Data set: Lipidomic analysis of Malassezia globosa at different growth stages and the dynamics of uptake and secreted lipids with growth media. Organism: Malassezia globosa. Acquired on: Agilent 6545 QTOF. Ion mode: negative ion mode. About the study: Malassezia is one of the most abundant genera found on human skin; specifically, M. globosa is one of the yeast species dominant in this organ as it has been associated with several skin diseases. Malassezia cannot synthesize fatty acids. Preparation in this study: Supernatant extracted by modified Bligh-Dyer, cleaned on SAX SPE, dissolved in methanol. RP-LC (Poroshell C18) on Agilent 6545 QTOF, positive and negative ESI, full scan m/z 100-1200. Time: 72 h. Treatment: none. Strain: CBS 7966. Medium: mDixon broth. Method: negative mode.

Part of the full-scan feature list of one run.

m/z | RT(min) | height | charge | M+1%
189.021 | 16.29 | 1.1e3 | - | -
501.306 | 16.30 | 9.4e2 | - | -
247.024 | 16.31 | 1.5e3 | - | -
134.894 | 16.31 | 8.2e2 | - | -
160.009 | 16.31 | 1.1e3 | - | -
255.233 | 16.32 | 9.3e2 | - | -
475.307 | 16.33 | 8.6e2 | - | -
102.005 | 16.33 | 8.6e2 | - | -
502.326 | 16.33 | 9.3e2 | - | -
265.150 | 16.34 | 9.8e2 | - | -
1063.252 | 16.34 | 8.8e2 | 1 | 75
221.024 | 16.34 | 8.7e2 | - | -
221.009 | 16.34 | 8.7e2 | - | -
501.327 | 16.34 | 8.6e2 | - | -
326.188 | 16.35 | 1.2e3 | - | -
557.336 | 16.36 | 1.1e3 | - | -
218.013 | 16.36 | 8.5e2 | - | -
201.056 | 16.36 | 1.0e3 | - | -
207.010 | 16.37 | 1.2e3 | - | -
472.314 | 16.37 | 1.1e3 | - | -
147.064 | 16.37 | 8.5e2 | - | -
116.928 | 16.39 | 1.7e3 | - | -
165.041 | 16.41 | 9.0e2 | - | -
313.078 | 16.41 | 8.8e2 | - | -
154.984 | 16.41 | 8.6e2 | - | -
175.873 | 16.43 | 1.2e3 | - | -
202.002 | 16.43 | 8.3e2 | - | -
160.008 | 16.43 | 1.1e3 | - | -
206.014 | 16.44 | 1.3e3 | - | -
145.016 | 16.44 | 1.0e3 | - | -
156.014 | 16.44 | 1.8e3 | - | -
309.175 | 16.44 | 8.4e2 | - | -
132.868 | 16.45 | 1.3e3 | - | -
461.330 | 16.46 | 8.6e2 | - | -
501.323 | 16.47 | 8.7e2 | - | -
262.039 | 16.47 | 9.7e2 | - | -
529.323 | 16.48 | 1.2e3 | - | -
217.013 | 16.48 | 1.1e3 | - | -
245.029 | 16.48 | 1.0e3 | - | -
607.459 | 16.49 | 1.3e3 | 1 | 38
730.622 | 16.49 | 1.0e3 | - | -
445.318 | 16.49 | 9.8e2 | 1 | 45
500.309 | 16.49 | 8.5e2 | - | -
235.022 | 16.50 | 1.3e3 | - | -
490.319 | 16.50 | 1.0e3 | - | -
326.188 | 16.50 | 9.0e2 | - | -
172.009 | 16.50 | 8.6e2 | - | -
202.998 | 16.51 | 1.2e3 | - | -
565.380 | 16.51 | 1.0e3 | - | -
165.041 | 16.51 | 1.0e3 | - | -
533.322 | 16.51 | 8.6e2 | - | -
1027.869 | 16.51 | 9.2e2 | 1 | 72
231.014 | 16.51 | 9.0e2 | - | -
559.329 | 16.52 | 1.8e3 | - | -
459.315 | 16.52 | 1.7e3 | - | -
230.015 | 16.52 | 1.1e3 | - | -
255.234 | 16.52 | 8.7e2 | - | -
443.351 | 16.52 | 1.3e3 | - | -
1176.783 | 16.52 | 1.1e3 | - | -
162.007 | 16.53 | 1.0e3 | - | -
312.172 | 16.53 | 8.6e2 | - | -
825.629 | 16.54 | 8.3e2 | - | -
190.019 | 16.54 | 1.8e3 | - | -
239.060 | 16.54 | 1.1e3 | - | -
415.321 | 16.55 | 1.5e3 | - | -
462.314 | 16.55 | 1.0e3 | - | -
1175.779 | 16.56 | 1.2e3 | - | -
416.325 | 16.56 | 1.3e3 | - | -
245.029 | 16.57 | 1.0e3 | - | -
452.296 | 16.58 | 9.7e2 | - | -
161.004 | 16.58 | 9.6e2 | - | -
186.955 | 16.58 | 1.0e3 | - | -
155.017 | 16.59 | 9.7e2 | - | -
471.382 | 16.61 | 1.3e3 | - | -
219.010 | 16.61 | 8.7e2 | - | -
529.321 | 16.62 | 9.0e2 | - | -
154.985 | 16.62 | 8.6e2 | - | -
726.505 | 16.63 | 1.5e3 | - | -
461.331 | 16.64 | 1.3e3 | - | -
221.008 | 16.64 | 1.0e3 | - | -
429.285 | 16.64 | 9.2e2 | - | -
248.960 | 16.64 | 8.8e2 | - | -
159.023 | 16.64 | 1.0e3 | - | -
262.039 | 16.64 | 8.3e2 | - | -
218.052 | 16.65 | 9.3e2 | - | -
104.020 | 16.65 | 8.6e2 | - | -
177.017 | 16.66 | 9.2e2 | - | -
297.153 | 16.67 | 1.0e3 | - | -
102.005 | 16.67 | 9.6e2 | - | -
1316.301 | 16.68 | 1.6e3 | 1 | 86
116.026 | 16.68 | 8.6e2 | - | -
1315.301 | 16.68 | 1.1e3 | - | -
313.079 | 16.69 | 1.9e3 | - | -
159.032 | 16.69 | 9.8e2 | - | -
247.062 | 16.70 | 1.3e3 | - | -
231.013 | 16.70 | 1.0e3 | - | -
246.026 | 16.71 | 1.2e3 | - | -
255.234 | 16.71 | 1.1e3 | - | -
177.002 | 16.73 | 1.3e3 | - | -
461.331 | 16.73 | 9.1e2 | - | -
220.027 | 16.73 | 1.0e3 | - | -
533.325 | 16.74 | 8.5e2 | - | -
219.029 | 16.75 | 1.4e3 | - | -
206.014 | 16.75 | 1.1e3 | - | -
248.961 | 16.75 | 8.4e2 | - | -
145.897 | 16.76 | 9.7e2 | - | -
128.999 | 16.77 | 1.6e3 | - | -
504.323 | 16.77 | 8.9e2 | - | -
221.025 | 16.77 | 8.6e2 | - | -
458.317 | 16.78 | 9.6e2 | - | -
217.013 | 16.78 | 8.6e2 | - | -
172.831 | 16.78 | 1.1e3 | - | -
262.039 | 16.78 | 8.5e2 | - | -
202.998 | 16.79 | 1.2e3 | - | -
193.012 | 16.80 | 1.1e3 | - | -
1036.995 | 16.80 | 8.5e2 | - | -
105.018 | 16.80 | 1.2e3 | - | -
505.320 | 16.80 | 9.9e2 | - | -
156.014 | 16.81 | 1.6e3 | - | -
221.024 | 16.81 | 1.2e3 | - | -
149.004 | 16.82 | 1.5e3 | - | -
490.314 | 16.82 | 1.1e3 | - | -
130.041 | 16.82 | 8.4e2 | - | -
753.518 | 16.83 | 8.7e2 | - | -
247.025 | 16.83 | 1.4e3 | - | -
129.000 | 16.84 | 1.4e3 | - | -
158.036 | 16.84 | 8.3e2 | - | -
170.833 | 16.84 | 1.6e3 | - | -
501.307 | 16.84 | 1.1e3 | - | -
217.035 | 16.84 | 8.8e2 | - | -
148.008 | 16.85 | 1.4e3 | - | -
231.013 | 16.85 | 1.0e3 | - | -
1228.286 | 16.86 | 1.8e3 | 1 | 88
501.325 | 16.86 | 9.9e2 | - | -
1227.284 | 16.87 | 1.4e3 | - | -
503.327 | 16.88 | 9.3e2 | - | -
415.322 | 16.89 | 1.3e3 | - | -
413.309 | 16.89 | 8.6e2 | - | -
263.035 | 16.89 | 1.0e3 | - | -
1226.292 | 16.90 | 8.6e2 | - | -
216.016 | 16.92 | 1.2e3 | - | -
1197.246 | 16.92 | 8.4e2 | 1 | 87
220.925 | 16.92 | 8.7e2 | - | -
247.026 | 16.93 | 9.3e2 | - | -
1197.236 | 16.93 | 8.9e2 | 1 | 82
428.307 | 16.93 | 9.6e2 | - | -
257.938 | 16.93 | 8.8e2 | - | -
147.064 | 16.95 | 9.4e2 | - | -
139.007 | 16.95 | 1.4e3 | - | -
186.956 | 16.96 | 1.4e3 | - | -
200.059 | 16.97 | 8.7e2 | - | -
557.335 | 16.97 | 9.3e2 | - | -
381.233 | 16.98 | 9.6e2 | - | -
115.020 | 16.98 | 8.8e2 | - | -
107.025 | 16.98 | 8.8e2 | - | -
159.023 | 16.99 | 9.7e2 | - | -
805.986 | 16.99 | 9.4e2 | - | -
176.006 | 16.99 | 1.1e3 | - | -
177.001 | 16.99 | 1.1e3 | - | -
201.056 | 17.00 | 9.1e2 | - | -
461.334 | 17.00 | 8.4e2 | - | -
230.014 | 17.01 | 9.1e2 | - | -
1181.296 | 17.02 | 9.1e2 | 1 | 102
284.269 | 17.02 | 8.9e2 | - | -
163.004 | 17.03 | 1.4e3 | - | -
474.312 | 17.03 | 1.1e3 | - | -
458.318 | 17.03 | 1.1e3 | - | -
1184.298 | 17.03 | 8.4e2 | - | -
174.828 | 17.04 | 9.8e2 | - | -
104.001 | 17.05 | 1.6e3 | - | -
221.024 | 17.05 | 9.1e2 | - | -
418.325 | 17.05 | 8.3e2 | - | -
193.012 | 17.06 | 1.1e3 | - | -
231.013 | 17.07 | 1.1e3 | - | -
129.002 | 17.07 | 9.1e2 | - | -
182.988 | 17.07 | 9.0e2 | - | -
278.033 | 17.07 | 8.4e2 | - | -
119.025 | 17.08 | 9.9e2 | - | -
160.008 | 17.08 | 1.4e3 | - | -
490.316 | 17.08 | 1.2e3 | - | -
149.004 | 17.09 | 1.8e3 | - | -
518.322 | 17.09 | 9.7e2 | - | -
159.021 | 17.09 | 9.4e2 | - | -
527.450 | 17.09 | 9.4e2 | - | -
218.053 | 17.09 | 8.4e2 | - | -
255.234 | 17.10 | 9.5e2 | - | -
104.021 | 17.10 | 8.3e2 | - | -
502.324 | 17.10 | 1.1e3 | - | -
247.024 | 17.11 | 1.2e3 | - | -
429.286 | 17.11 | 9.6e2 | - | -
161.004 | 17.13 | 1.1e3 | - | -
501.323 | 17.13 | 8.8e2 | - | -
309.175 | 17.13 | 8.6e2 | - | -
128.999 | 17.14 | 1.5e3 | - | -
246.064 | 17.14 | 1.3e3 | - | -
118.996 | 17.14 | 1.1e3 | - | -
560.330 | 17.14 | 1.0e3 | - | -
443.320 | 17.15 | 9.8e2 | - | -
284.269 | 17.16 | 1.0e3 | - | -
233.028 | 17.17 | 9.2e2 | - | -
714.626 | 17.17 | 1.6e3 | 1 | 57
185.011 | 17.17 | 8.4e2 | - | -
173.009 | 17.18 | 1.0e3 | - | -
442.322 | 17.18 | 8.8e2 | - | -
128.002 | 17.19 | 1.3e3 | - | -
162.007 | 17.19 | 1.0e3 | - | -
501.314 | 17.19 | 9.3e2 | - | -
475.308 | 17.19 | 8.8e2 | - | -
158.975 | 17.22 | 9.7e2 | - | -
115.020 | 17.22 | 8.5e2 | - | -
189.022 | 17.22 | 1.2e3 | - | -
201.055 | 17.22 | 9.7e2 | - | -
247.026 | 17.23 | 1.3e3 | - | -
177.015 | 17.24 | 1.5e3 | - | -
221.025 | 17.24 | 9.3e2 | - | -
429.285 | 17.24 | 9.0e2 | - | -
532.325 | 17.27 | 1.1e3 | - | -
160.010 | 17.28 | 1.0e3 | - | -
104.021 | 17.28 | 1.0e3 | - | -
219.010 | 17.28 | 8.4e2 | - | -
161.004 | 17.28 | 1.0e3 | - | -
159.032 | 17.28 | 8.2e2 | - | -
116.928 | 17.29 | 1.7e3 | - | -
159.020 | 17.29 | 9.5e2 | - | -
443.320 | 17.32 | 9.3e2 | - | -
247.025 | 17.33 | 1.4e3 | - | -
173.010 | 17.33 | 8.3e2 | - | -
102.005 | 17.34 | 9.4e2 | - | -
235.022 | 17.34 | 8.8e2 | - | -
175.021 | 17.34 | 1.4e3 | - | -
219.049 | 17.34 | 1.4e3 | - | -
503.323 | 17.34 | 1.2e3 | - | -
558.332 | 17.35 | 1.7e3 | - | -
218.031 | 17.35 | 1.3e3 | - | -
129.004 | 17.35 | 9.7e2 | - | -
206.014 | 17.36 | 1.2e3 | - | -
168.836 | 17.36 | 9.5e2 | - | -
461.328 | 17.38 | 1.1e3 | - | -
186.956 | 17.38 | 1.1e3 | - | -
490.319 | 17.38 | 1.1e3 | - | -
233.029 | 17.39 | 1.1e3 | - | -
158.025 | 17.39 | 9.1e2 | - | -
249.022 | 17.41 | 1.4e3 | - | -
265.149 | 17.41 | 9.4e2 | - | -
112.007 | 17.42 | 1.6e3 | - | -
104.021 | 17.43 | 9.0e2 | - | -
1138.270 | 17.44 | 8.6e2 | - | -
105.017 | 17.44 | 1.2e3 | - | -
159.021 | 17.45 | 9.9e2 | - | -
221.025 | 17.45 | 8.8e2 | - | -
219.010 | 17.46 | 8.8e2 | - | -
429.285 | 17.46 | 1.1e3 | - | -
326.188 | 17.48 | 1.1e3 | - | -
207.011 | 17.49 | 1.3e3 | - | -
193.012 | 17.49 | 1.1e3 | - | -
561.329 | 17.49 | 8.5e2 | - | -
246.026 | 17.50 | 1.1e3 | - | -
218.052 | 17.50 | 1.0e3 | - | -
219.029 | 17.50 | 1.4e3 | - | -
430.305 | 17.50 | 1.0e3 | - | -
161.005 | 17.51 | 1.3e3 | - | -
176.020 | 17.51 | 1.2e3 | - | -
247.025 | 17.51 | 1.1e3 | - | -
176.005 | 17.51 | 8.8e2 | - | -
462.315 | 17.51 | 1.2e3 | - | -
262.038 | 17.52 | 8.6e2 | - | -
533.316 | 17.52 | 8.3e2 | - | -
142.925 | 17.53 | 1.2e3 | - | -
149.004 | 17.53 | 1.5e3 | - | -
532.320 | 17.54 | 1.4e3 | - | -
557.370 | 17.54 | 1.3e3 | - | -
413.310 | 17.54 | 8.4e2 | - | -
501.318 | 17.55 | 9.2e2 | - | -
177.017 | 17.56 | 1.0e3 | - | -
173.010 | 17.56 | 1.3e3 | - | -
230.015 | 17.58 | 8.9e2 | - | -
231.012 | 17.58 | 8.8e2 | - | -
235.023 | 17.59 | 1.4e3 | - | -
159.022 | 17.59 | 9.2e2 | - | -
472.315 | 17.60 | 1.1e3 | - | -
313.079 | 17.60 | 1.7e3 | - | -
529.323 | 17.60 | 1.1e3 | - | -
1389.321 | 17.61 | 1.4e3 | 1 | 105
201.055 | 17.61 | 1.2e3 | - | -
239.060 | 17.63 | 1.9e3 | - | -
459.316 | 17.63 | 1.7e3 | - | -
250.021 | 17.63 | 8.6e2 | - | -
192.014 | 17.64 | 1.0e3 | - | -
132.867 | 17.64 | 1.3e3 | - | -
1390.329 | 17.64 | 1.0e3 | - | -
460.332 | 17.65 | 8.7e2 | - | -
637.591 | 17.66 | 9.3e2 | - | -
381.232 | 17.66 | 1.1e3 | - | -
247.024 | 17.66 | 1.1e3 | - | -
474.313 | 17.66 | 9.5e2 | - | -
219.011 | 17.66 | 8.8e2 | - | -
458.319 | 17.67 | 9.7e2 | - | -
206.014 | 17.68 | 1.0e3 | - | -
557.335 | 17.68 | 8.6e2 | - | -
501.306 | 17.69 | 9.8e2 | - | -
418.326 | 17.69 | 9.3e2 | - | -
189.022 | 17.70 | 1.0e3 | - | -
461.331 | 17.70 | 9.2e2 | - | -
340.205 | 17.71 | 1.1e3 | - | -
161.004 | 17.71 | 9.1e2 | - | -
1027.867 | 17.71 | 1.1e3 | 1 | 64
337.206 | 17.72 | 1.9e3 | - | -
107.025 | 17.72 | 8.5e2 | - | -
1175.779 | 17.73 | 1.1e3 | - | -
312.173 | 17.73 | 9.8e2 | - | -
565.380 | 17.74 | 1.0e3 | - | -
162.007 | 17.74 | 9.2e2 | - | -
218.053 | 17.74 | 8.7e2 | - | -
232.012 | 17.75 | 1.7e3 | - | -
443.351 | 17.75 | 1.5e3 | - | -
186.007 | 17.75 | 1.4e3 | - | -
326.189 | 17.75 | 1.2e3 | - | -
713.621 | 17.76 | 1.1e3 | - | -
255.234 | 17.76 | 1.1e3 | - | -
543.318 | 17.76 | 8.6e2 | - | -
173.008 | 17.77 | 8.4e2 | - | -
202.998 | 17.78 | 1.7e3 | - | -
231.012 | 17.79 | 1.2e3 | - | -
1176.784 | 17.79 | 9.9e2 | 1 | 47
176.005 | 17.79 | 9.0e2 | - | -
217.035 | 17.80 | 1.1e3 | - | -
284.269 | 17.80 | 9.3e2 | - | -
725.643 | 17.80 | 9.0e2 | 1 | 46
558.327 | 17.84 | 1.1e3 | - | -
173.010 | 17.85 | 1.1e3 | - | -
381.233 | 17.85 | 9.7e2 | - | -
233.029 | 17.86 | 9.8e2 | - | -
557.368 | 17.87 | 9.4e2 | - | -
490.314 | 17.87 | 8.8e2 | - | -
1301.304 | 17.88 | 1.3e3 | 1 | 115
217.013 | 17.88 | 1.0e3 | - | -
168.836 | 17.88 | 9.0e2 | - | -
173.006 | 17.89 | 1.1e3 | - | -
174.024 | 17.90 | 1.1e3 | - | -
186.955 | 17.90 | 1.0e3 | - | -
177.002 | 17.91 | 9.9e2 | - | -
175.874 | 17.92 | 1.3e3 | - | -
247.022 | 17.92 | 8.9e2 | - | -
119.026 | 17.92 | 8.6e2 | - | -
415.321 | 17.93 | 1.5e3 | - | -
216.016 | 17.93 | 9.2e2 | - | -
154.985 | 17.93 | 8.3e2 | - | -
1272.256 | 17.94 | 1.0e3 | 1 | 108
825.629 | 17.95 | 8.4e2 | - | -
247.027 | 17.95 | 8.3e2 | - | -
1271.256 | 17.95 | 1.2e3 | - | -
428.308 | 17.96 | 8.4e2 | - | -
220.028 | 17.97 | 9.6e2 | - | -
265.149 | 17.98 | 1.6e3 | - | -
176.020 | 17.98 | 9.9e2 | - | -
461.330 | 17.99 | 1.1e3 | - | -
247.023 | 17.99 | 1.0e3 | - | -
557.332 | 17.99 | 8.3e2 | - | -
218.031 | 18.00 | 1.4e3 | - | -
500.312 | 18.00 | 9.7e2 | - | -
502.322 | 18.01 | 1.1e3 | - | -
245.030 | 18.01 | 8.4e2 | - | -
415.322 | 18.01 | 1.3e3 | - | -
1175.777 | 18.01 | 8.8e2 | - | -
161.004 | 18.02 | 1.2e3 | - | -
249.021 | 18.02 | 1.7e3 | - | -
490.319 | 18.02 | 1.4e3 | 1 | 31
665.555 | 18.02 | 8.9e2 | - | -
156.014 | 18.03 | 1.4e3 | - | -
177.001 | 18.04 | 1.1e3 | - | -
191.016 | 18.05 | 1.8e3 | - | -
234.026 | 18.05 | 1.4e3 | - | -
102.005 | 18.05 | 1.3e3 | - | -
182.988 | 18.05 | 9.8e2 | - | -
504.322 | 18.06 | 8.7e2 | - | -
192.015 | 18.07 | 1.2e3 | - | -
175.874 | 18.07 | 1.0e3 | - | -
825.635 | 18.07 | 9.4e2 | - | -
474.313 | 18.09 | 1.0e3 | - | -
116.025 | 18.09 | 9.8e2 | - | -
565.380 | 18.11 | 1.3e3 | - | -
684.549 | 18.11 | 1.2e3 | - | -
783.546 | 18.11 | 1.0e3 | 1 | 76
216.016 | 18.11 | 8.8e2 | - | -
145.049 | 18.12 | 1.6e3 | - | -
149.004 | 18.12 | 1.5e3 | - | -
119.025 | 18.12 | 1.0e3 | - | -
729.545 | 18.12 | 9.4e2 | - | -
175.021 | 18.13 | 1.3e3 | - | -
233.029 | 18.14 | 9.4e2 | - | -
729.531 | 18.14 | 9.9e2 | - | -
139.007 | 18.15 | 1.9e3 | - | -
460.334 | 18.16 | 9.7e2 | - | -
193.011 | 18.17 | 8.5e2 | - | -
148.008 | 18.18 | 1.3e3 | - | -
490.324 | 18.19 | 9.2e2 | - | -
221.024 | 18.19 | 8.7e2 | - | -
381.233 | 18.19 | 8.7e2 | - | -
747.619 | 18.19 | 8.3e2 | - | -
217.013 | 18.20 | 9.8e2 | - | -
